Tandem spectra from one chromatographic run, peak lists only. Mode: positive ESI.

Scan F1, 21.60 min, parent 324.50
313.2714 [999]
312.3603 [817]
305.2438 [409]
239.2359 [267]
309.2372 [216]
314.2740 [204]
304.2997 [189]
313.3684 [170]
291.2283 [156]
95.0839 [144]
319.2809 [135]
57.0688 [134]
279.2273 [134]
240.2395 [133]
81.0678 [133]
151.0947 [128]
71.0844 [124]
317.2809 [122]
147.0803 [120]
135.1160 [113]
123.1146 [113]
311.2511 [106]

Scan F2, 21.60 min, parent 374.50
149.0221 [999]
365.1887 [519]
338.3399 [488]
132.1010 [456]
359.2941 [375]
133.0918 [292]
195.1249 [214]
361.3040 [213]
371.2520 [208]
335.2948 [206]
349.2809 [201]
167.0331 [201]
181.0489 [199]
369.3132 [194]
339.3412 [186]
333.2977 [185]
355.2815 [177]
368.3128 [171]
151.0974 [169]
311.1924 [166]
86.0945 [161]
129.0529 [158]

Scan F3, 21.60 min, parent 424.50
421.3427 [999]
405.3428 [879]
403.3246 [823]
415.3553 [589]
385.3128 [502]
387.3255 [434]
413.3448 [428]
401.3386 [404]
419.3246 [351]
404.3284 [348]
181.0506 [344]
417.3086 [333]
422.3362 [318]
409.3135 [306]
389.3372 [280]
361.3122 [260]
411.3311 [259]
239.1510 [258]
311.1880 [253]
133.0962 [250]
391.3287 [246]
383.3018 [225]

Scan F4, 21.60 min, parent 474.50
449.3647 [999]
431.3545 [967]
467.3754 [864]
433.3676 [732]
223.1700 [704]
465.3676 [688]
463.3500 [686]
413.3423 [629]
405.3710 [604]
445.3334 [600]
459.3063 [596]
461.3279 [568]
447.3464 [560]
415.3532 [551]
462.3573 [513]
450.3671 [482]
419.3557 [463]
389.3436 [462]
401.3441 [460]
279.2344 [444]
457.3683 [413]
455.3573 [410]

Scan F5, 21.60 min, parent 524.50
505.3275 [999]
501.3934 [950]
507.3441 [663]
519.4028 [618]
517.3856 [572]
515.3704 [468]
503.4081 [455]
513.3538 [452]
503.3145 [376]
506.3315 [365]
499.3796 [364]
521.4157 [364]
502.3940 [355]
475.3826 [317]
520.4092 [310]
518.3912 [310]
508.3479 [271]
483.3827 [266]
281.0523 [258]
509.3729 [239]
504.3163 [218]
504.4150 [212]

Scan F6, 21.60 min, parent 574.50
557.3645 [999]
550.6325 [896]
559.3886 [895]
552.3994 [702]
555.3480 [635]
551.3721 [586]
561.4125 [490]
558.3702 [433]
553.4008 [424]
560.3947 [359]
551.6351 [340]
279.2317 [309]
559.4672 [306]
556.3497 [240]
519.4027 [233]
561.4865 [232]
562.4129 [224]
563.4128 [223]
571.3372 [207]
554.4064 [194]
537.4138 [188]
307.2659 [184]

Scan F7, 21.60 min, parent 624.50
617.4548 [999]
610.1837 [936]
621.4189 [917]
615.4401 [884]
619.4741 [847]
605.4162 [796]
611.3311 [702]
613.3190 [684]
603.5237 [677]
620.4575 [676]
603.4010 [648]
611.1813 [639]
601.3775 [615]
355.0673 [597]
618.4410 [596]
607.4256 [591]
616.4455 [428]
619.3937 [421]
613.4271 [409]
614.4703 [400]
612.1813 [383]
606.4371 [348]

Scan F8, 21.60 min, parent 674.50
184.0737 [999]
545.3124 [835]
657.4299 [533]
323.1872 [489]
601.3752 [473]
489.2520 [468]
663.4474 [441]
527.3016 [435]
661.5305 [392]
546.3149 [373]
267.1229 [345]
433.1848 [322]
471.2397 [320]
664.4318 [301]
658.4448 [276]
415.1754 [254]
665.4242 [229]
662.5286 [227]
661.4150 [215]
650.4510 [196]
602.3765 [182]
309.2809 [167]

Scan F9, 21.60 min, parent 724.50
701.5615 [999]
184.0738 [991]
702.5665 [498]
703.5732 [422]
704.5733 [230]
680.4401 [150]
185.0769 [135]
716.4763 [97]
309.2802 [80]
706.5435 [79]
705.5799 [79]
715.4924 [61]
681.4393 [52]
701.4245 [51]
718.5563 [49]
707.5301 [47]
682.4548 [45]
708.4702 [45]
664.4697 [45]
707.3184 [43]
722.5291 [41]
700.5131 [41]

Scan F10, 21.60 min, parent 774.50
772.5778 [999]
184.0739 [727]
756.5591 [635]
757.5518 [410]
760.5665 [253]
768.5408 [238]
758.5562 [235]
767.5436 [228]
769.5597 [199]
770.5244 [188]
755.5573 [156]
771.5359 [131]
766.5347 [128]
759.5658 [116]
754.5416 [116]
761.5945 [87]
753.5117 [81]
185.0764 [77]
762.5421 [76]
751.5655 [75]
157.1221 [72]
764.5689 [70]

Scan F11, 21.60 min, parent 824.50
806.5690 [999]
807.5742 [559]
820.5279 [365]
184.0732 [277]
808.5772 [213]
821.5285 [185]
822.5411 [145]
804.5474 [132]
818.4991 [113]
785.4540 [98]
805.5494 [80]
814.5546 [78]
819.5203 [71]
809.5747 [67]
802.5543 [60]
761.4520 [54]
811.5233 [44]
815.5386 [43]
786.4540 [43]
762.4609 [31]
801.4759 [31]
810.6062 [28]

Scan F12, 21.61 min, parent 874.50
866.5731 [999]
867.5823 [630]
603.5273 [506]
871.5508 [318]
862.6368 [295]
868.5792 [282]
870.5434 [230]
854.5605 [212]
863.5695 [204]
855.5786 [197]
604.5397 [196]
869.5452 [192]
859.5415 [181]
627.5312 [174]
860.5403 [172]
599.5039 [172]
600.5114 [155]
605.5440 [137]
862.5098 [134]
852.5312 [125]
307.2630 [123]
859.6149 [119]

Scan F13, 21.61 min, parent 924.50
910.6076 [999]
911.5941 [585]
901.5023 [457]
627.5316 [242]
912.6229 [227]
628.5333 [175]
903.5150 [163]
902.5336 [163]
909.5640 [145]
913.5889 [141]
307.2585 [111]
918.6825 [96]
887.5657 [87]
922.0311 [87]
915.5675 [86]
921.4803 [84]
905.5674 [81]
917.4496 [77]
919.4714 [77]
309.2708 [73]
914.6569 [72]
893.5881 [72]

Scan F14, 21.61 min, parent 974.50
954.6349 [999]
955.6401 [638]
958.6605 [270]
956.6326 [229]
959.6404 [218]
963.4780 [208]
957.6376 [166]
964.4858 [144]
951.6111 [125]
307.2623 [114]
965.4749 [112]
972.6534 [104]
971.6464 [104]
960.6321 [92]
967.5986 [92]
971.5356 [92]
739.5129 [83]
966.5873 [80]
543.2304 [76]
954.9956 [75]
970.6054 [75]
529.3300 [75]

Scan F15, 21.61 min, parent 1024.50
1019.6047 [999]
1020.5960 [546]
1022.7562 [438]
1002.6997 [387]
1003.7001 [358]
1021.5695 [230]
543.2845 [124]
1004.6349 [111]
1008.6366 [111]
1022.6006 [109]
1005.5159 [105]
1007.6079 [102]
1000.6830 [102]
1003.6324 [100]
1021.4025 [91]
567.2873 [90]
1012.6463 [88]
1009.6895 [88]
1018.7327 [86]
571.3267 [85]
559.3965 [85]
1015.6259 [82]

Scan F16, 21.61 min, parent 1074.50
1067.6476 [999]
1063.6156 [628]
1068.6464 [425]
1064.6292 [346]
1069.6781 [318]
1055.6073 [185]
1065.6211 [183]
1061.6584 [166]
1066.6378 [159]
1052.6619 [150]
1051.6250 [150]
531.3376 [120]
1050.6722 [117]
1060.6622 [115]
1057.5718 [114]
590.3515 [110]
1071.7456 [103]
1072.5409 [103]
575.3639 [102]
1056.6812 [102]
1066.7087 [100]
1059.6652 [99]

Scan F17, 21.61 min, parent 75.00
59.0487 [999]
53.0018 [141]
60.0467 [123]
70.0638 [95]
61.0328 [81]
69.0438 [73]
73.0641 [68]
55.0557 [56]
53.0390 [53]
72.0793 [42]
67.0520 [38]
65.0398 [37]
51.0237 [26]
58.8677 [26]
56.0579 [23]
58.0291 [22]

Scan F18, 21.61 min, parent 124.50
59.0475 [999]
58.0640 [585]
118.0843 [554]
65.0368 [439]
73.0639 [438]
122.0948 [410]
77.0370 [299]
121.0295 [286]
80.0500 [267]
72.0788 [257]
91.0527 [256]
81.0670 [225]
93.0591 [224]
107.0691 [224]
108.0793 [204]
79.0530 [188]
59.0709 [186]
86.0591 [154]
67.0485 [154]
60.0486 [150]
111.0864 [150]
55.0536 [144]

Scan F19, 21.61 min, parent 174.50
158.1525 [999]
149.0217 [321]
102.0900 [200]
135.1075 [176]
73.0632 [162]
149.1173 [110]
159.1571 [109]
151.1092 [97]
156.0804 [97]
170.0942 [96]
163.0361 [93]
59.0478 [92]
93.0654 [91]
133.0639 [87]
163.1344 [84]
172.1027 [84]
120.0801 [83]
91.0533 [82]
121.0255 [79]
77.0375 [77]
152.1418 [72]
132.0809 [71]

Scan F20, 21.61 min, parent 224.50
205.1599 [999]
149.0240 [962]
219.1761 [460]
93.0701 [271]
163.1498 [269]
159.0672 [248]
220.1808 [247]
221.1614 [227]
73.0656 [214]
81.0695 [206]
173.0836 [197]
121.1012 [196]
207.0351 [192]
145.1039 [188]
203.1456 [187]
177.0548 [186]
208.1169 [181]
207.1720 [181]
95.0862 [175]
133.1022 [173]
135.1173 [172]
67.0545 [168]

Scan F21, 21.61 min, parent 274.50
149.0235 [999]
150.0264 [153]
270.2800 [70]
205.0867 [60]
256.2997 [58]
57.0696 [33]
121.0277 [32]
201.0481 [31]
95.0846 [26]
81.0702 [25]
121.1010 [24]
119.0857 [21]
135.1166 [21]
67.0541 [20]

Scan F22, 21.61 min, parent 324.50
313.2690 [999]
312.3623 [955]
313.3643 [331]
304.3049 [279]
279.2354 [277]
151.0975 [251]
240.2412 [244]
281.2451 [235]
291.2341 [229]
263.2308 [217]
289.2741 [209]
249.1867 [201]
309.2353 [197]
147.0790 [187]
107.0716 [186]
305.2492 [184]
239.2384 [183]
319.2890 [176]
133.0963 [174]
321.2479 [161]
95.0835 [159]
57.0685 [147]

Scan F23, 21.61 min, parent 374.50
149.0224 [999]
365.1837 [425]
338.3375 [406]
132.1003 [400]
359.2948 [395]
195.1225 [325]
133.0901 [296]
368.3121 [292]
355.2585 [282]
86.0951 [272]
266.9994 [269]
363.3033 [268]
371.2180 [261]
361.3076 [253]
181.0486 [241]
371.3087 [238]
352.3224 [213]
151.0969 [211]
335.2791 [208]
355.0686 [205]
368.3808 [195]
333.2954 [194]

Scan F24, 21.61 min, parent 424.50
421.3435 [999]
405.3320 [882]
403.3273 [772]
415.3510 [700]
385.3111 [571]
387.3245 [568]
413.3412 [554]
401.3135 [543]
419.3266 [450]
417.3010 [422]
422.3341 [380]
133.0922 [359]
389.3405 [337]
416.3074 [332]
415.2799 [311]
411.3223 [310]
404.3358 [285]
409.3071 [280]
311.1841 [279]
407.3406 [266]
375.3246 [262]
386.3160 [237]

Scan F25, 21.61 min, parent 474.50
449.3622 [999]
431.3511 [868]
467.3720 [815]
223.1686 [758]
465.3647 [723]
413.3422 [719]
463.3448 [661]
459.3014 [658]
445.3313 [604]
447.3492 [598]
433.3653 [586]
461.3196 [579]
415.3566 [528]
462.3538 [522]
405.3733 [505]
457.3611 [503]
401.3419 [469]
429.3334 [444]
455.3592 [441]
403.3556 [431]
419.3531 [420]
389.3408 [415]

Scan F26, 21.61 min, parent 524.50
501.3901 [999]
505.3275 [864]
519.4030 [719]
507.3435 [665]
517.3865 [522]
503.4047 [514]
515.3688 [470]
502.3930 [442]
521.4168 [415]
499.3758 [404]
503.3170 [394]
513.3542 [385]
520.4037 [336]
475.3838 [318]
506.3315 [302]
508.3456 [274]
281.0500 [273]
504.4113 [271]
483.3797 [265]
522.4021 [262]
504.3219 [243]
485.3937 [236]

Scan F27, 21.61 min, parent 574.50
557.3584 [999]
550.6274 [887]
559.3856 [877]
552.3961 [714]
555.3440 [623]
551.3685 [579]
558.3623 [436]
561.4071 [430]
551.6313 [405]
560.3892 [392]
559.4634 [337]
553.4009 [329]
279.2301 [310]
556.3434 [264]
563.4078 [259]
561.4749 [243]
519.3978 [189]
571.3384 [183]
569.4127 [182]
307.2621 [181]
569.3056 [176]
537.4102 [164]

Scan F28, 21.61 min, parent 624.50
619.4565 [999]
617.4580 [656]
615.4404 [651]
607.4255 [554]
605.4148 [522]
610.1832 [498]
618.4347 [456]
355.0684 [406]
603.4174 [393]
621.4127 [375]
609.4630 [372]
613.4221 [371]
613.3233 [361]
614.4301 [320]
611.3802 [319]
601.3875 [316]
611.1849 [316]
617.3699 [303]
620.4055 [299]
603.5222 [290]
612.1808 [269]
622.4053 [252]

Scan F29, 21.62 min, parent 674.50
184.0730 [999]
545.3133 [723]
657.4320 [410]
601.3739 [391]
527.3012 [387]
489.2471 [365]
663.4398 [359]
323.1847 [352]
664.4500 [322]
661.5266 [319]
658.4365 [280]
433.1841 [268]
471.2383 [251]
267.1228 [241]
546.3157 [229]
415.1736 [207]
659.4091 [206]
662.5234 [176]
665.4545 [175]
309.2800 [171]
528.3024 [171]
661.4281 [161]

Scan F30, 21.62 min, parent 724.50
184.0737 [999]
701.5640 [973]
702.5640 [509]
703.5735 [414]
704.5782 [232]
680.4388 [153]
185.0777 [145]
716.4909 [72]
309.2767 [71]
708.4913 [70]
719.5626 [68]
682.4412 [68]
681.4472 [65]
706.5372 [60]
701.4144 [56]
700.5158 [50]
713.4805 [47]
705.5808 [47]
702.3994 [46]
715.5006 [45]
720.5792 [45]
707.5338 [42]

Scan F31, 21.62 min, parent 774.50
772.5787 [999]
184.0742 [808]
756.5543 [731]
757.5544 [410]
767.5504 [283]
768.5305 [262]
770.5438 [250]
760.5604 [241]
769.5439 [215]
758.5583 [201]
754.5355 [161]
755.5557 [121]
766.5425 [108]
771.5234 [105]
761.5669 [101]
764.5436 [98]
751.5478 [97]
759.5551 [89]
762.5963 [80]
309.2802 [79]
765.5454 [78]
758.2218 [72]

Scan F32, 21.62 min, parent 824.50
806.5665 [999]
807.5715 [492]
820.5232 [331]
184.0716 [300]
821.5243 [205]
808.5720 [201]
804.5447 [155]
822.5363 [150]
814.5566 [97]
805.5472 [88]
818.5031 [80]
809.5718 [68]
819.5089 [67]
761.4426 [61]
785.4473 [60]
802.5355 [55]
815.5520 [54]
812.5276 [44]
811.5288 [40]
816.5652 [40]
786.4474 [37]
801.6046 [37]

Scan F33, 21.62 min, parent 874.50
866.5822 [999]
867.5848 [588]
603.5352 [372]
869.5453 [321]
870.5526 [302]
862.6246 [283]
872.5449 [279]
863.6346 [255]
853.5267 [222]
871.5275 [214]
604.5415 [192]
858.5375 [178]
855.5364 [166]
868.6020 [165]
577.5140 [148]
307.2624 [145]
599.4982 [142]
852.5609 [140]
856.5412 [135]
600.5027 [128]
868.5183 [122]
627.5479 [113]

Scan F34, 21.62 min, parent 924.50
910.6025 [999]
911.6158 [581]
627.5320 [342]
901.5221 [251]
903.5245 [249]
913.5935 [180]
909.5178 [171]
912.5938 [169]
916.6029 [157]
914.6331 [127]
914.5165 [122]
915.6204 [117]
902.5430 [116]
907.5002 [114]
904.6453 [105]
628.5330 [102]
307.2596 [101]
918.6659 [96]
908.2739 [94]
625.5168 [81]
920.5818 [80]
924.5084 [78]

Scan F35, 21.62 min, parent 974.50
954.6320 [999]
955.6281 [785]
958.6664 [444]
959.6627 [329]
956.6554 [281]
963.4714 [202]
965.6946 [191]
964.6523 [183]
960.6349 [175]
965.4998 [167]
957.6481 [158]
307.2646 [157]
953.5664 [142]
961.4585 [131]
529.3269 [124]
527.3013 [123]
967.6077 [123]
957.5450 [123]
937.6052 [121]
961.6773 [115]
964.5555 [111]
961.6110 [104]

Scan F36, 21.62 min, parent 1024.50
1019.5881 [999]
1002.6854 [803]
1020.6077 [518]
1003.6965 [509]
1022.7513 [499]
1021.6036 [375]
1004.6796 [245]
529.3187 [190]
1003.4193 [187]
579.3583 [186]
555.3225 [181]
557.3559 [178]
1013.4304 [174]
577.3771 [168]
1005.6454 [165]
559.3849 [161]
575.3680 [157]
1012.6470 [156]
1011.5603 [150]
1010.6519 [142]
1002.3078 [141]
567.2713 [138]

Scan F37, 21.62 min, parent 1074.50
1067.6621 [999]
1063.6207 [731]
1068.6559 [714]
1069.6447 [612]
1064.6266 [508]
1065.6276 [330]
1070.6578 [313]
539.3599 [245]
1066.6417 [240]
1055.6953 [229]
619.3131 [204]
1057.4810 [202]
1053.4606 [195]
1058.4991 [170]
1071.7505 [165]
1059.6398 [165]
1067.4448 [164]
1064.4545 [164]
1051.6676 [163]
1058.7167 [152]
1063.7410 [152]
1052.7207 [152]

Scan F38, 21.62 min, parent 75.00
59.0483 [999]
53.0016 [146]
60.0495 [94]
70.0632 [77]
61.0335 [76]
69.0432 [69]
53.0380 [62]
51.0228 [61]
58.0289 [53]
73.0626 [51]
55.0524 [37]
72.0815 [34]
56.0492 [34]
65.0381 [22]

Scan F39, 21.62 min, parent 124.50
118.0850 [999]
59.0480 [963]
65.0366 [670]
73.0639 [581]
58.0635 [463]
122.0964 [390]
121.0267 [348]
77.0367 [309]
108.0814 [246]
121.0874 [240]
79.0527 [232]
59.0693 [229]
93.0541 [222]
106.0631 [194]
120.0783 [186]
107.0722 [176]
89.0576 [172]
61.0294 [171]
81.0658 [170]
92.0488 [169]
72.0806 [166]
57.0720 [160]

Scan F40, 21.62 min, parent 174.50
158.1550 [999]
149.0240 [344]
102.0923 [192]
135.1035 [182]
158.0959 [162]
159.1580 [147]
163.0449 [112]
57.0706 [109]
161.1025 [105]
73.0649 [103]
79.0531 [99]
81.0694 [96]
93.0639 [92]
162.1127 [85]
156.0844 [83]
55.0545 [80]
149.1086 [80]
133.0687 [79]
172.1025 [78]
152.1459 [78]
67.0552 [77]
59.0495 [76]

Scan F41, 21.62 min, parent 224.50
205.1584 [999]
149.0235 [694]
206.1634 [272]
220.1839 [270]
219.1775 [217]
163.1499 [208]
217.1086 [197]
93.0708 [194]
145.1026 [164]
149.0960 [152]
91.0532 [150]
135.1160 [149]
203.1435 [141]
221.1846 [135]
95.0839 [133]
67.0543 [133]
207.1729 [130]
159.0660 [130]
135.0818 [127]
189.1657 [125]
204.1403 [119]
79.0534 [118]

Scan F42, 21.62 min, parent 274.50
149.0227 [999]
150.0249 [117]
205.0860 [75]
256.2991 [59]
270.2802 [47]
81.0700 [39]
95.0850 [37]
121.0279 [35]
57.0693 [34]
251.2002 [32]
67.0533 [32]
135.1154 [25]
263.2340 [22]
133.0999 [20]

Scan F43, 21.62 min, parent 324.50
312.3621 [999]
313.2730 [618]
147.0794 [276]
305.2510 [268]
304.2978 [256]
291.2339 [245]
279.2332 [229]
313.3650 [227]
151.0975 [224]
311.2526 [173]
249.1868 [170]
309.2458 [146]
289.2765 [133]
281.2135 [123]
322.2781 [120]
57.0694 [118]
95.0848 [116]
133.0979 [115]
300.3522 [112]
321.2412 [108]
303.2329 [107]
281.2501 [107]

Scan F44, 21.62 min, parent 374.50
149.0232 [999]
365.1831 [421]
195.1230 [389]
132.1006 [347]
363.3061 [320]
338.3443 [304]
355.0744 [298]
361.3051 [282]
359.2943 [282]
133.0905 [234]
368.3088 [213]
333.2995 [196]
337.3122 [193]
95.0859 [181]
355.2669 [181]
354.3358 [177]
371.2564 [167]
371.3110 [167]
368.3886 [162]
57.0707 [160]
181.0464 [159]
129.0546 [159]

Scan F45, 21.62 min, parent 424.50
421.3345 [999]
403.3245 [931]
405.3357 [739]
385.3058 [699]
415.3446 [587]
387.3225 [522]
401.3307 [512]
413.3385 [511]
419.3116 [482]
422.3377 [383]
411.3216 [378]
389.3351 [372]
409.3109 [366]
415.2757 [331]
375.3254 [271]
407.3385 [270]
133.0878 [267]
391.3375 [260]
361.3075 [249]
406.3369 [222]
404.3258 [206]
239.1467 [199]

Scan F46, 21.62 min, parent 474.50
449.3634 [999]
431.3544 [886]
465.3650 [816]
223.1702 [808]
467.3753 [772]
459.2984 [678]
463.3466 [659]
415.3561 [629]
433.3665 [590]
413.3427 [587]
447.3477 [576]
405.3717 [563]
445.3329 [540]
461.3258 [530]
462.3592 [497]
401.3399 [482]
389.3435 [478]
455.3549 [478]
429.3403 [476]
403.3591 [448]
457.3665 [446]
432.3539 [442]

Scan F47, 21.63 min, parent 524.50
501.3918 [999]
505.3259 [983]
519.4014 [733]
507.3389 [714]
503.3137 [566]
517.3869 [523]
515.3686 [514]
503.4055 [499]
521.4164 [478]
499.3756 [410]
513.3546 [407]
502.3964 [407]
506.3313 [403]
483.3812 [312]
475.3861 [297]
520.4027 [296]
508.3464 [293]
504.4088 [286]
485.3990 [261]
281.0500 [256]
493.3900 [220]
518.3912 [218]

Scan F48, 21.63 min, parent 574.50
557.3630 [999]
559.3839 [994]
550.6281 [924]
552.3961 [724]
555.3453 [636]
551.3684 [614]
561.4119 [446]
558.3667 [433]
551.6309 [382]
553.3986 [376]
279.2320 [312]
560.3930 [308]
563.4084 [295]
556.3449 [264]
559.4684 [249]
561.4827 [242]
571.3390 [237]
562.4147 [230]
560.4687 [226]
307.2625 [223]
519.4034 [209]
554.3857 [196]

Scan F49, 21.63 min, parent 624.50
619.4774 [999]
617.4574 [783]
610.1892 [779]
615.4445 [717]
621.4149 [618]
603.4197 [572]
355.0725 [538]
605.4220 [532]
607.4297 [525]
601.3871 [516]
613.3382 [473]
618.4575 [463]
606.4258 [463]
603.5284 [460]
611.1877 [401]
616.4421 [346]
615.3506 [337]
611.3273 [316]
620.4736 [305]
613.4373 [304]
612.1860 [292]
609.4605 [274]

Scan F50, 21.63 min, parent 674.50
184.0734 [999]
545.3147 [719]
663.4545 [463]
601.3727 [459]
657.4398 [453]
661.5306 [410]
323.1866 [386]
664.4474 [360]
489.2487 [345]
527.3015 [343]
659.4188 [315]
546.3170 [286]
433.1869 [259]
661.3994 [246]
267.1226 [242]
415.1748 [242]
658.4333 [232]
665.4449 [217]
471.2364 [216]
651.4441 [210]
655.4183 [195]
602.3808 [176]

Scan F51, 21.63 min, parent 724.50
184.0728 [999]
701.5603 [984]
702.5652 [446]
703.5707 [413]
704.5755 [224]
680.4394 [132]
185.0744 [108]
706.5275 [82]
309.2823 [82]
715.5033 [60]
682.4581 [59]
716.4860 [56]
709.4173 [55]
705.5865 [53]
719.5651 [52]
701.3898 [47]
700.5110 [47]
718.5733 [44]
707.5357 [40]
708.5095 [39]
681.4461 [38]
540.4817 [37]

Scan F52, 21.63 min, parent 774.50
772.5769 [999]
184.0725 [829]
756.5505 [794]
757.5504 [460]
767.5394 [346]
770.5254 [329]
768.5269 [255]
758.5663 [245]
769.5535 [209]
759.5601 [190]
771.5215 [177]
760.5813 [147]
761.5835 [126]
755.5425 [122]
764.5538 [119]
751.5630 [92]
752.5054 [80]
766.5347 [80]
754.5392 [77]
185.0761 [76]
157.1213 [76]
753.5824 [72]

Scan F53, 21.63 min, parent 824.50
806.5700 [999]
807.5720 [592]
820.5263 [381]
184.0723 [289]
821.5254 [228]
808.5762 [197]
804.5457 [178]
822.5406 [171]
805.5460 [100]
818.5061 [96]
785.4476 [92]
814.5516 [89]
761.4444 [76]
815.5457 [70]
819.5419 [63]
809.5712 [60]
816.5513 [54]
812.5588 [52]
786.4476 [47]
811.5583 [43]
802.5264 [42]
800.5632 [37]

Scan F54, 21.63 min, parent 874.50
866.5806 [999]
867.5864 [737]
603.5298 [460]
870.5546 [389]
862.6368 [296]
871.5475 [272]
855.5638 [272]
627.5331 [235]
863.5868 [234]
852.5137 [231]
577.5198 [230]
864.5830 [226]
861.5303 [226]
599.5023 [216]
859.5483 [212]
874.5107 [211]
858.5785 [201]
869.5540 [196]
868.5910 [194]
307.2634 [193]
853.5089 [186]
604.5329 [178]

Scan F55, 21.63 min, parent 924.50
910.6093 [999]
911.6108 [606]
902.5309 [311]
901.5197 [310]
627.5374 [272]
912.6206 [223]
907.5430 [182]
909.5756 [172]
903.5267 [154]
914.6240 [142]
908.5727 [142]
918.6752 [133]
913.6058 [130]
628.5481 [126]
919.6091 [112]
307.2677 [111]
919.4890 [105]
900.5534 [103]
916.5690 [102]
905.4759 [101]
904.4531 [96]
924.5110 [92]

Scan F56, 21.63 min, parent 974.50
954.6374 [999]
955.6237 [776]
958.6605 [552]
959.6694 [328]
956.6331 [221]
971.6480 [209]
972.6084 [187]
963.4578 [180]
307.2629 [160]
521.2380 [150]
952.5732 [150]
529.3211 [146]
960.9209 [130]
965.6387 [123]
960.6744 [123]
969.6900 [120]
937.5886 [118]
962.7300 [113]
967.5905 [113]
971.9788 [112]
507.3372 [105]
970.5366 [99]

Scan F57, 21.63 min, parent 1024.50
1002.6974 [999]
1019.5979 [971]
1022.7485 [607]
1020.5976 [552]
1003.6896 [434]
1021.5819 [406]
1004.6245 [251]
1003.6137 [238]
1018.6649 [213]
1005.6097 [201]
1022.5966 [188]
1009.5855 [187]
1011.5792 [177]
1013.6259 [177]
1012.6846 [172]
597.3396 [166]
1017.5284 [143]
1001.6583 [142]
613.3354 [134]
1007.6397 [133]
579.3530 [130]
599.3615 [129]

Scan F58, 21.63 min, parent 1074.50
1063.6000 [999]
1067.6344 [995]
1064.6191 [585]
1068.6439 [509]
1069.6488 [454]
1070.7061 [195]
1060.6875 [167]
1057.6691 [135]
637.3275 [129]
1070.6355 [127]
1066.6051 [117]
1053.6127 [117]
1052.7211 [117]
1065.6466 [113]
1071.5913 [108]
613.3400 [106]
529.3192 [105]
1058.6356 [104]
1051.4597 [104]
1050.6272 [103]
1055.0164 [103]
1059.6744 [99]

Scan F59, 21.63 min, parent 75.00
59.0494 [999]
69.0455 [197]
53.0017 [122]
61.0289 [97]
53.0387 [71]
60.0469 [70]
58.0303 [67]
72.0798 [59]
70.0661 [55]
51.0237 [49]
60.0816 [47]
58.0659 [45]
65.0384 [44]
73.0635 [39]
68.0498 [35]
55.0536 [28]
56.0521 [24]
63.9968 [21]

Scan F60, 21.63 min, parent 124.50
59.0494 [999]
118.0861 [946]
65.0392 [527]
122.0979 [493]
58.0656 [472]
73.0647 [390]
121.0295 [375]
91.0555 [320]
77.0397 [291]
109.0108 [281]
93.0598 [250]
108.0794 [246]
72.0831 [238]
121.0849 [236]
107.0782 [228]
78.0363 [194]
59.0720 [163]
114.0922 [153]
60.0505 [149]
116.0664 [148]
106.0676 [147]
120.0822 [145]

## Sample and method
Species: Homo sapiens
Acquired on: TripleTOF 5600+
Method: SWATH positive mode
Material: serum
Clinical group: NASH with hepatocellular carcinoma
Study: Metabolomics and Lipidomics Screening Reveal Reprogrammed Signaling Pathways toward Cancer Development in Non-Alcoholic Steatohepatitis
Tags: NASH, HCC, Cancer, Metabolomics
MassIVE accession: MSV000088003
